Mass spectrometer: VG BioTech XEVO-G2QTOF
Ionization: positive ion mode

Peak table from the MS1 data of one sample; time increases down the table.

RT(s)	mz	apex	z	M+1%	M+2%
136	146.059	4.8e2	-	-	-
136	169.978	2.4e2	-	-	-
136	103.053	2.3e2	-	-	-
136	375.176	1.6e2	-	-	-
136	205.072	1.3e2	-	-	-
137	131.049	6.8e2	1	12	-
137	183.065	5.9e2	-	-	-
137	203.077	2.4e2	-	-	-
137	528.171	2.2e2	-	-	-
137	150.091	7.7e2	-	-	-
137	209.090	3.9e2	-	-	-
137	453.640	3.8e2	-	-	-
137	138.089	3.3e2	-	-	-
137	192.063	2.4e2	-	-	-
137	171.025	1.8e2	-	-	-
139	454.647	5.6e2	2	33	-
139	181.085	2.8e2	-	-	-
139	138.092	2.7e2	-	-	-
140	301.611	3.7e2	-	-	-
140	309.203	2.6e2	-	-	-
140	210.111	1.9e2	-	-	-
140	113.964	1.6e2	-	-	-
140	469.142	1.4e2	-	-	-
140	283.168	1.3e2	-	-	-
140	198.081	5.0e2	-	-	-
140	422.196	4.3e2	-	-	-
140	427.156	3.3e2	-	-	-
140	182.981	2.2e2	-	-	-
140	633.216	1.4e2	-	-	-
140	199.095	1.2e2	-	-	-
141	306.183	5.0e2	-	-	-
141	601.195	4.6e2	-	-	-
141	147.044	1.7e2	-	-	-
141	413.180	1.3e2	-	-	-
141	137.059	5.9e2	-	-	-
141	165.055	5.8e2	-	-	-
141	182.078	3.0e2	-	-	-
141	635.256	2.2e2	-	-	-
141	146.165	2.0e2	-	-	-
141	130.052	1.9e2	-	-	-
